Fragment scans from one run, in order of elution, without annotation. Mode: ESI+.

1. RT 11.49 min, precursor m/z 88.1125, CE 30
56.0502 (4), 60.0818 (4), 69.0707 (4), 70.0657 (100), 72.0452 (4), 72.9988 (11)

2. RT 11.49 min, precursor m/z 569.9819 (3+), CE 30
120.0800 (16), 175.1187 (52), 183.1496 (13), 186.0878 (36), 299.1343 (17), 324.1776 (17), 437.2155 (15), 460.7653 (11), 550.2973 (21), 647.3489 (100), 648.3528 (27), 669.8875 (25), 670.3976 (12), 705.4120 (25), 705.9099 (20), 763.4601 (14), 789.9393 (16), 797.9595 (22), 798.4565 (40), 798.9438 (19), 801.4341 (15), 948.5344 (13)

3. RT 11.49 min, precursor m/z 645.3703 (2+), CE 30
114.0553 (15), 120.0812 (11), 186.0878 (18), 188.1024 (9), 229.1542 (100), 230.1578 (14), 299.1343 (9), 320.2282 (6), 370.1700 (9), 474.7629 (8), 557.8177 (8), 566.3359 (9), 801.4342 (13), 920.4949 (10), 921.5023 (8), 948.5068 (17), 949.5050 (7), 992.5986 (7), 1033.5858 (41), 1034.5787 (19), 1061.5760 (15), 1062.5938 (11)

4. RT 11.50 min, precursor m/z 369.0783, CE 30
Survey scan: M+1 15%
58.0659 (7), 123.0441 (5), 140.1441 (5), 153.0005 (3), 261.0211 (100), 262.0243 (5), 275.0363 (33), 276.0389 (3), 287.1095 (4), 288.1133 (6), 369.0782 (55)

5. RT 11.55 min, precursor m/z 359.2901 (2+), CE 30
57.0709 (4), 58.0659 (85), 69.8531 (6), 140.1438 (100), 141.1472 (7), 327.1773 (6), 439.3046 (12), 466.3139 (11), 578.4423 (29), 579.4445 (8)

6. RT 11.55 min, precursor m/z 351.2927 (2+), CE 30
53.0251 (3), 57.0705 (6), 58.0660 (88), 62.4935 (3), 99.0742 (3), 101.6623 (3), 118.6551 (3), 123.0804 (5), 140.1440 (100), 141.1471 (4), 141.6254 (3), 263.5232 (4), 323.4923 (3), 423.3101 (14), 424.3114 (5), 435.2711 (3), 492.7003 (3), 562.4472 (24), 563.4454 (11), 596.2032 (3)

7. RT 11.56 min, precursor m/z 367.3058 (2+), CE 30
57.0709 (4), 58.0660 (98), 59.0696 (4), 70.1810 (6), 140.1440 (100), 141.1469 (10), 160.0430 (6), 423.3111 (10), 437.3196 (4), 544.4310 (5), 562.4446 (26), 563.4454 (6), 576.4547 (12)

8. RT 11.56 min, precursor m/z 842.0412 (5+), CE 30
314.1521 (100), 416.2120 (71), 787.9213 (34), 812.4343 (34), 837.7181 (41), 837.9481 (54), 861.9644 (36), 866.4703 (45), 910.9803 (40), 915.4824 (54), 947.5098 (37), 955.4990 (38), 955.8353 (56), 970.0334 (54), 970.2627 (45), 989.1960 (37), 1050.8969 (37), 1051.2200 (36), 1083.9010 (34), 1121.6134 (32), 1122.2550 (32), 1154.2668 (51)

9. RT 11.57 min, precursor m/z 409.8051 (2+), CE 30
57.0709 (34), 58.0660 (75), 71.7987 (4), 133.0676 (6), 140.1441 (100), 141.1471 (8), 297.2599 (17), 307.1887 (3), 314.7556 (3), 333.2834 (3), 348.3406 (3), 446.3209 (6), 489.3669 (9), 490.3644 (4), 523.3525 (5), 601.4848 (10), 628.4971 (7), 635.4738 (4), 663.4877 (3)

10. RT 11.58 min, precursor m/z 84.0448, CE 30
55.0552 (18), 56.0503 (19), 56.9655 (1), 84.0454 (100)

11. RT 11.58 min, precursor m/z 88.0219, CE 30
56.0503 (4), 69.0708 (5), 70.0662 (100), 72.9988 (11)

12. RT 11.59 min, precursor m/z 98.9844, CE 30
55.0552 (1), 58.0294 (1), 70.0662 (1), 71.0499 (1), 80.9746 (1), 83.0862 (2), 98.9845 (100)

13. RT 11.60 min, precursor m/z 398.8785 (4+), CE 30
112.4911 (4), 140.1432 (100), 141.1470 (9), 206.0820 (21), 485.4580 (9), 545.4928 (10), 545.9885 (6), 601.5547 (17), 602.0588 (12), 657.6265 (7), 658.1227 (4), 671.6340 (4), 812.6982 (5), 950.8383 (7), 951.8402 (6), 1062.9696 (19), 1063.9749 (13), 1094.8480 (4), 1175.0756 (8), 1176.0695 (5)

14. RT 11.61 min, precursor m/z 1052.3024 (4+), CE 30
314.1524 (85), 416.2130 (100), 530.2557 (37), 947.5098 (39), 988.1935 (34), 1050.2185 (30), 1083.2582 (46), 1083.5958 (75), 1083.9310 (60), 1116.2529 (39), 1154.3210 (55), 1154.5984 (79), 1154.9366 (38), 1260.3289 (59), 1260.6683 (79), 1261.0081 (32), 1261.3479 (45), 1292.6812 (45), 1293.0339 (44), 1293.3427 (43), 1293.6956 (36), 1682.4080 (31)

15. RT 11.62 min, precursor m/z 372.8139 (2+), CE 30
57.0709 (9), 58.0660 (91), 140.1439 (100), 141.1468 (9), 354.2230 (15), 466.3490 (11), 493.3646 (17), 494.3629 (5), 605.4803 (27), 606.4858 (9), 632.5062 (3)

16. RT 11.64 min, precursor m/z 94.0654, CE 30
53.0394 (7), 58.0739 (2), 61.0293 (4), 67.0552 (6), 91.0552 (3), 94.0657 (100)

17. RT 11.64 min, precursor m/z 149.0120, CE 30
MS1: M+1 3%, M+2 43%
84.9602 (100), 121.0291 (19)

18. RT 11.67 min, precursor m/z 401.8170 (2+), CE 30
57.0709 (15), 58.0659 (90), 71.4114 (7), 103.3234 (4), 115.0753 (3), 123.0804 (5), 140.1439 (100), 141.1471 (11), 326.7672 (3), 412.2322 (9), 432.6560 (3), 513.2252 (3), 524.3532 (9), 545.8314 (4), 551.3647 (21), 552.3601 (5), 593.3965 (3), 663.4933 (24), 664.4938 (9)

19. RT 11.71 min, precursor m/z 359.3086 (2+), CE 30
57.0710 (6), 58.0660 (94), 70.0707 (4), 140.1440 (100), 141.1471 (8), 256.2277 (6), 327.2168 (8), 439.3388 (10), 466.3523 (12), 578.4813 (22), 579.4830 (6)

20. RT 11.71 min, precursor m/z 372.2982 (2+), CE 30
57.0709 (20), 58.0660 (89), 61.0112 (5), 70.4903 (6), 71.0863 (21), 75.0271 (7), 77.0057 (4), 85.1018 (12), 93.0376 (8), 111.0444 (6), 117.0737 (15), 129.0550 (11), 135.0833 (4), 140.1439 (100), 141.1470 (9), 147.0653 (4), 169.0870 (4), 465.3210 (12), 492.3271 (4), 542.4455 (11), 586.4389 (3), 604.4459 (9)

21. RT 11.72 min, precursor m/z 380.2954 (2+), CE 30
57.0708 (7), 58.0659 (84), 70.9212 (3), 97.0654 (6), 99.0443 (4), 113.0602 (4), 140.1438 (100), 141.1470 (6), 368.2390 (3), 369.1858 (3), 481.3153 (6), 507.3760 (6), 508.3203 (4), 558.4430 (6), 619.4941 (5), 620.4399 (8), 621.4437 (4)

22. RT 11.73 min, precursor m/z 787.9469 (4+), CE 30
631.3759 (29), 671.3852 (50), 671.8815 (21), 727.9177 (69), 728.4214 (58), 728.9243 (22), 855.4965 (23), 855.8289 (46), 856.4941 (28), 898.1821 (22), 898.5396 (38), 898.8463 (23), 899.5112 (24), 936.8673 (24), 937.1938 (40), 937.5204 (42), 937.8472 (28), 974.8689 (63), 975.2085 (100), 975.5488 (77), 975.8766 (35), 976.2237 (20)

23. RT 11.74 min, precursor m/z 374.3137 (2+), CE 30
57.0706 (6), 58.0661 (94), 59.0691 (3), 69.8531 (4), 83.0497 (7), 140.1440 (100), 141.1471 (8), 158.1173 (4), 437.3199 (10), 451.3444 (3), 464.3326 (5), 576.4544 (16), 577.4666 (6), 590.4752 (9)

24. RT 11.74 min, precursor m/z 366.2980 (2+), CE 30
57.0709 (5), 58.0659 (95), 140.1441 (100), 141.1472 (7), 341.1956 (7), 453.3171 (13), 480.3280 (12), 592.4573 (23), 593.4575 (10)

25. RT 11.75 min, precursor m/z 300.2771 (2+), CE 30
58.0659 (100), 140.1438 (67), 141.1470 (4), 263.7338 (21), 264.2343 (6), 300.2756 (32), 321.2738 (6), 347.2950 (3), 348.2849 (9), 460.4097 (60), 461.4142 (18), 486.4240 (22), 487.4326 (8)

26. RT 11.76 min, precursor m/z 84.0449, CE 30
55.0552 (18), 56.0503 (22), 56.9655 (1), 71.9525 (1), 84.0454 (100)

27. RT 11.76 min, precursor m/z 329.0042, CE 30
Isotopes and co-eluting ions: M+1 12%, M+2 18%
58.0660 (6), 98.9845 (100), 174.9927 (11), 176.9904 (3), 297.0451 (4)

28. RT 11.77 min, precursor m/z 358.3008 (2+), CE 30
57.0709 (4), 58.0659 (87), 140.1440 (100), 141.1471 (5), 437.3216 (11), 438.3294 (3), 439.3388 (3), 464.3350 (6), 466.3547 (4), 576.4572 (21), 577.4565 (7), 578.4730 (7)

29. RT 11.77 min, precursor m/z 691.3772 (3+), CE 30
166.0851 (55), 200.0717 (48), 221.0923 (68), 228.1345 (31), 230.1512 (53), 246.0765 (74), 263.1021 (95), 280.1289 (100), 325.1874 (41), 396.2261 (57), 414.2318 (80), 415.2412 (25), 513.3023 (61), 593.3279 (42), 616.3182 (28), 677.3826 (48), 715.3966 (42), 749.9373 (23), 817.9755 (23), 852.4434 (45), 897.3658 (23), 1054.5253 (29)

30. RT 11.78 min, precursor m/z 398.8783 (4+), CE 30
140.1431 (100), 141.1476 (8), 545.4903 (9), 545.9885 (3), 601.5523 (19), 602.0565 (12), 615.0576 (5), 657.6100 (11), 658.1227 (11), 658.6193 (4), 671.1225 (4), 950.8347 (11), 951.8402 (5), 1062.9557 (15), 1063.9595 (9), 1088.9620 (4), 1175.0756 (7), 1176.1077 (6), 1177.0647 (3), 1202.1239 (5), 1203.1128 (3)

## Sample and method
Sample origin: Homo sapiens
Instrument: Agilent 6545 QTOF
Run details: extract: 80% methanol; material: breast cancer cells; genotype: KDM2B knockdown (shKDM2B); strain: MDA-MB-231; chromatography: Reversed phase; Agilent InfityLab Poroshell 120 SB-C18 (100 x 2.1mm, 2.7um)
Project: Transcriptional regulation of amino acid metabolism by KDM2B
